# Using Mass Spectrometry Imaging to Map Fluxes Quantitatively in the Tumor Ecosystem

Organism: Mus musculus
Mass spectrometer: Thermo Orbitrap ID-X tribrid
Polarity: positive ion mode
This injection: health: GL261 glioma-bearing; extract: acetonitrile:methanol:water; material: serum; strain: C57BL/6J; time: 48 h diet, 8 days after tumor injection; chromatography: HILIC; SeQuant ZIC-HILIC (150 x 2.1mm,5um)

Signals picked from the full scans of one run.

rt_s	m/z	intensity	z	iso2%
35	144.982	7.6e6	1	47
35	233.915	3.1e6	1	83
35	212.095	8.9e5	1	-
35	168.069	8.2e5	-	-
35	103.956	7.6e5	-	-
35	371.316	7.4e5	1	-
35	130.159	7.4e5	-	-
35	102.128	6.3e5	-	-
35	237.911	5.7e5	-	-
35	105.954	3.8e5	-	-
35	114.091	3.6e5	-	-
35	111.092	2.7e5	-	-
35	132.102	2.6e5	-	-
35	228.196	2.5e5	-	-
35	297.242	2.2e5	-	-
35	118.086	2.2e5	-	-
35	125.107	2.1e5	-	-
35	97.065	2.0e5	-	-
35	149.023	2.0e5	-	-
35	152.071	1.9e5	-	-
37	138.091	6.8e5	-	-
37	123.080	4.6e5	-	-
37	171.113	3.8e5	-	-
37	100.076	3.3e5	-	-
37	150.091	2.3e5	-	-
37	124.087	1.9e5	-	-
41	122.096	1.3e7	1	-
41	303.232	1.6e6	1	-
41	585.271	1.2e6	1	-
43	531.408	2.6e5	-	-
45	680.480	1.7e6	1	10
45	550.341	1.5e6	1	5
45	663.453	8.8e5	1	-
47	786.599	8.7e6	1	55
47	789.610	7.5e6	1	37
47	782.569	3.9e6	1	-
47	809.580	3.6e6	1	38
47	785.582	3.6e6	-	-
47	784.582	3.5e6	-	-
47	813.610	2.6e6	1	53
47	806.569	2.6e6	-	-
47	807.572	2.4e6	-	-
47	808.577	2.3e6	-	-
47	810.600	2.2e6	-	-
47	812.607	1.9e6	-	-
47	811.603	1.9e6	-	-
47	770.610	1.6e6	-	-
47	773.620	1.4e6	-	-
47	795.631	1.3e6	1	66
47	837.610	1.3e6	1	65
47	800.647	1.2e6	-	-
47	834.599	1.1e6	1	95
47	802.654	1.1e6	1	60
47	801.651	1.1e6	-	-
47	798.640	1.0e6	-	-
47	817.624	9.5e5	1	60
47	814.596	7.1e5	1	70
47	820.616	6.2e5	1	66
47	818.608	5.7e5	-	-
47	824.648	5.2e5	-	-
47	821.638	5.0e5	1	83
47	832.584	4.7e5	-	-
47	833.586	4.7e5	-	-
47	795.612	4.3e5	-	-
47	796.616	4.2e5	1	62
47	844.634	3.2e5	1	100
47	376.259	3.0e5	1	-
47	848.647	3.0e5	-	-
47	849.650	2.7e5	-	-
47	850.654	2.7e5	1	60
47	775.595	2.2e5	1	-
47	84.286	2.0e5	-	-
49	758.569	1.0e7	1	57
49	761.580	9.7e6	1	43
49	764.590	3.4e6	-	-
49	765.593	3.2e6	-	-
49	766.597	2.5e6	-	-
49	792.620	2.3e6	1	58
49	767.600	2.2e6	-	-
49	768.603	1.8e6	-	-
49	460.269	1.7e6	1	4
49	772.617	1.6e6	-	-
49	769.607	1.5e6	-	-
49	771.613	1.4e6	-	-
49	774.624	1.2e6	1	35
49	473.265	1.1e6	1	-
49	799.644	1.0e6	-	-
49	756.554	5.8e5	1	-
49	393.286	5.7e5	1	-
49	825.651	5.7e5	1	77
49	817.606	5.2e5	-	-
49	780.553	4.7e5	1	-
49	734.569	3.1e5	1	20
49	772.584	3.0e5	1	39
49	847.643	2.8e5	-	-
49	84.285	2.7e5	-	-
49	87.400	2.6e5	-	-
49	793.607	2.5e5	-	-
49	84.620	2.4e5	-	-
49	813.683	2.3e5	1	28
49	135.080	2.3e5	-	-
49	84.621	2.1e5	-	-
49	87.511	2.1e5	-	-
49	87.734	2.0e5	-	-
49	84.397	2.0e5	-	-
51	415.211	1.2e7	1	4
51	432.238	6.1e6	1	3
51	122.096	4.7e6	-	-
51	119.086	9.7e5	1	-
51	281.138	4.0e5	1	-
51	249.206	2.0e5	-	-
53	703.575	8.2e5	1	16
53	529.303	3.1e5	1	20
55	198.185	5.4e5	1	-
55	502.293	4.7e5	1	-
55	251.185	3.5e5	-	-
55	526.293	3.4e5	-	-
55	527.296	2.2e5	-	-
57	524.371	1.4e7	1	9
57	527.381	1.1e7	1	-
57	547.350	7.2e6	1	15
57	526.377	6.8e6	-	-
57	568.340	5.5e6	-	-
57	522.355	5.5e6	-	-
57	571.350	5.4e6	1	18
57	529.388	4.6e6	-	-
57	546.346	3.9e6	-	-
57	569.343	3.7e6	-	-
57	530.391	3.6e6	-	-
57	570.346	2.9e6	-	-
57	531.394	2.9e6	-	-
57	532.398	2.8e6	-	-
57	533.401	2.4e6	-	-
57	288.290	2.3e6	1	2
57	538.418	2.0e6	-	-
57	540.425	1.9e6	-	-
57	539.421	1.9e6	-	-
57	536.411	1.7e6	-	-
57	541.428	1.2e6	-	-
57	216.196	1.2e6	1	-
57	546.355	9.1e5	-	-
57	543.435	7.8e5	1	21
57	548.362	4.4e5	-	-
57	536.402	3.3e5	-	-
57	537.405	3.1e5	-	-
57	535.399	3.1e5	-	-
57	505.303	2.7e5	1	-
57	520.363	2.6e5	1	-
57	424.342	2.5e5	-	-
57	304.285	2.2e5	1	-
57	528.299	1.9e5	-	-
59	520.340	4.0e7	1	24
59	523.350	2.5e7	1	4
59	544.340	1.0e7	1	-
59	525.365	4.4e6	1	-
59	534.404	1.8e6	-	-
59	537.415	1.7e6	-	-
59	535.408	1.7e6	-	-
59	549.365	9.8e5	1	28
59	542.431	8.5e5	-	-
59	478.293	7.1e5	1	17
59	510.356	6.4e5	1	-
59	530.382	3.8e5	-	-
59	400.342	3.5e5	1	-
59	184.073	3.4e5	-	-
59	426.358	2.8e5	-	-
59	534.395	2.6e5	-	-
59	193.143	2.4e5	-	-
61	496.340	2.9e7	1	-
61	499.350	2.4e7	1	-
61	498.347	1.2e7	-	-
61	501.356	9.3e6	-	-
61	502.360	8.0e6	-	-
61	503.363	7.9e6	-	-
61	504.367	5.8e6	-	-
61	122.096	5.6e6	-	-
61	505.370	5.1e6	-	-
61	506.373	4.4e6	-	-
61	508.380	4.2e6	-	-
61	507.377	4.0e6	-	-
61	510.387	3.9e6	-	-
61	509.383	3.8e6	-	-
61	511.390	3.5e6	-	-
61	512.393	2.9e6	-	-
61	513.397	2.2e6	1	-
61	515.404	6.7e5	-	-
61	513.366	3.6e5	1	16
61	283.175	2.8e5	-	-
61	532.388	2.6e5	-	-
61	481.303	2.4e5	1	-
61	165.112	2.0e5	-	-
61	539.412	1.9e5	-	-
62	494.324	1.5e6	1	10
62	239.149	1.0e6	-	-
62	542.323	9.6e5	1	-
62	518.324	7.8e5	1	29
62	482.360	3.9e5	1	-
62	468.308	3.0e5	-	-
62	482.324	2.9e5	1	-
62	228.159	2.5e5	-	-
62	471.319	2.2e5	-	-
62	485.334	2.1e5	1	-
64	195.123	6.7e6	-	-
64	151.097	2.4e6	-	-
64	227.175	1.4e6	-	-
64	234.206	1.4e6	-	-
64	138.091	1.4e6	1	-
64	89.060	9.4e5	-	-
64	232.191	4.8e5	-	-
64	380.256	2.3e5	-	-
66	144.982	6.2e6	1	44
66	233.915	1.8e6	-	-
66	235.913	1.6e6	1	21
66	190.107	5.5e5	-	-
66	124.087	4.1e5	-	-
66	121.966	4.1e5	-	-
68	212.095	2.2e6	-	-
68	171.113	1.6e6	1	-
68	128.071	3.4e5	-	-
68	104.071	3.2e5	-	-
68	194.085	3.2e5	-	-
68	150.112	2.6e5	-	-
75	130.159	6.2e5	-	-
75	145.134	2.1e5	-	-
77	274.274	1.0e6	1	-
77	146.081	2.5e5	-	-
81	122.096	5.7e6	-	-
81	123.055	7.2e5	1	-
83	130.086	5.7e5	-	-
83	168.069	1.9e5	-	-
89	123.080	3.1e5	1	-
93	122.096	4.9e7	-	-
95	138.091	1.4e6	-	-
95	150.091	5.2e5	-	-
95	178.123	2.0e5	1	-
99	122.096	7.1e7	1	-
99	144.982	3.0e6	-	-
101	108.081	8.9e5	1	-
101	150.091	8.4e5	-	-
101	122.099	6.3e5	-	-
101	80.049	5.8e5	1	3
101	122.100	3.8e5	-	-
101	548.353	3.0e5	1	11
101	162.128	2.0e5	-	-
103	138.091	1.7e6	1	-
103	146.980	1.3e6	-	-
103	525.365	7.8e5	1	-
103	136.112	4.8e5	-	-
105	122.096	8.0e7	1	-
105	520.340	8.7e6	1	24
105	496.340	7.8e6	1	-
105	123.100	7.3e6	1	-
105	499.350	6.7e6	1	-
105	523.350	5.5e6	1	3
105	246.243	3.7e6	1	-
105	498.347	3.4e6	-	-
105	501.357	2.7e6	-	-
105	502.360	2.3e6	-	-
105	503.363	2.1e6	-	-
105	504.367	1.7e6	-	-
105	505.370	1.5e6	-	-
105	227.175	1.3e6	1	-
105	506.373	1.2e6	-	-
105	508.380	1.2e6	-	-
105	510.387	1.1e6	-	-
105	509.383	1.1e6	-	-
105	507.377	1.0e6	-	-
105	511.390	9.6e5	-	-
105	512.393	7.9e5	-	-
105	513.397	5.5e5	1	-
105	494.324	5.2e5	1	-
105	478.293	4.2e5	1	17
105	453.344	4.1e5	1	-
105	121.089	3.3e5	-	-
105	497.335	2.6e5	-	-
105	518.323	2.3e5	1	-
105	180.138	2.3e5	1	-
105	515.403	2.2e5	-	-
107	218.211	4.6e7	1	1
107	124.087	1.1e6	-	-
107	100.076	8.2e5	1	-
107	118.065	3.5e5	1	-
107	232.191	2.2e5	-	-
107	124.076	2.2e5	-	-
107	106.065	2.1e5	-	-
107	133.096	1.9e5	-	-
109	130.086	9.1e6	1	-
109	134.060	5.5e6	-	-
109	148.097	5.0e6	1	-
109	153.066	4.1e6	-	-
109	123.055	3.5e6	-	-
109	154.050	3.2e6	-	-
109	146.027	7.2e5	-	-
109	112.076	6.6e5	-	-
109	150.055	6.5e5	-	-
109	168.066	4.4e5	-	-
109	310.201	3.6e5	-	-
109	215.139	3.3e5	-	-
109	86.060	2.8e5	-	-
109	152.071	2.6e5	1	-
109	218.205	2.2e5	-	-
111	92.037	7.5e5	-	-
111	380.256	5.6e5	1	-
111	212.103	4.8e5	1	-
113	122.096	7.4e6	-	-
115	220.118	2.3e6	1	1
115	242.100	2.1e5	-	-
125	168.069	1.9e5	-	-
127	246.170	5.6e5	1	-
137	122.096	8.0e6	-	-
142	141.066	5.2e5	1	-
142	95.060	2.3e5	-	-
144	122.096	9.1e6	-	-
148	212.095	6.7e5	-	-
152	122.096	8.6e6	-	-
152	232.154	2.4e6	-	-
152	234.161	2.0e6	1	28
152	233.158	8.6e5	-	-
152	139.050	2.3e5	1	-
154	268.104	1.8e6	1	1
154	150.112	1.9e5	-	-
156	122.096	8.6e6	-	-
156	136.062	2.2e6	1	-
159	114.066	1.4e6	-	-
167	114.066	1.2e7	1	1
169	115.070	7.8e5	1	3
171	114.066	1.2e7	1	1
176	206.045	4.3e5	1	-
176	81.045	3.4e5	-	-
178	126.066	2.0e5	1	10
180	144.982	2.5e6	-	-
180	198.087	1.3e6	1	7
180	146.980	1.2e6	-	-
180	110.071	3.4e5	1	-
180	233.915	3.1e5	1	86
180	166.072	2.6e5	1	9
184	122.096	8.4e6	-	-
184	137.046	3.2e6	-	-
188	92.037	7.1e5	-	-
195	137.046	1.8e7	1	3
195	218.139	1.2e6	-	-
195	219.142	3.8e5	-	-
197	159.028	4.7e5	1	-
197	138.043	2.6e5	1	-
197	273.084	2.2e5	1	-
199	220.145	2.3e5	-	-
201	137.046	1.7e7	1	-
201	188.201	6.2e5	1	-
201	229.155	5.3e5	1	-
203	122.096	7.2e6	-	-
203	120.081	1.5e6	-	-
203	212.095	7.1e5	-	-
203	112.051	2.0e5	-	-
205	166.086	3.9e6	-	-
205	118.065	7.3e5	-	-
205	103.054	7.2e5	-	-
205	202.217	3.3e5	1	-
205	218.133	2.7e5	-	-
207	171.113	5.9e5	-	-
207	104.071	2.5e5	-	-
209	103.054	4.1e6	-	-
209	118.065	3.5e6	1	1
209	121.084	2.1e6	-	-
209	426.218	2.2e5	-	-
211	120.081	2.9e7	1	-
211	166.086	2.3e7	1	-
211	76.076	2.6e6	-	-
213	76.076	3.7e6	-	-
213	144.102	7.4e5	1	-
213	233.915	3.6e5	1	100
216	103.054	4.9e6	1	-
216	118.065	4.1e6	1	1
216	131.049	4.4e5	1	-
216	149.060	4.4e5	1	-
218	120.081	2.9e7	1	-
218	122.096	6.1e6	-	-
218	76.076	5.7e6	1	-
218	91.054	8.0e5	1	3
218	102.046	3.7e5	1	-
220	76.076	5.9e6	1	-
220	103.054	5.0e6	1	-
220	146.980	1.2e6	-	-
222	76.076	5.3e6	1	-
222	112.051	1.6e6	1	-
226	118.086	1.9e6	-	-
228	112.051	2.1e6	-	-
228	113.054	4.1e5	-	-
228	114.057	3.0e5	-	-
228	123.080	2.6e5	-	-
228	139.050	2.3e5	-	-
228	115.061	2.1e5	-	-
228	332.331	2.0e5	1	-
230	150.112	1.9e5	-	-
232	153.041	3.6e5	1	-
237	122.096	5.7e6	-	-
237	262.165	2.9e5	1	-
241	118.088	1.1e6	-	-
241	118.082	2.6e5	-	-
241	140.068	2.1e5	-	-
241	204.128	1.9e5	-	-
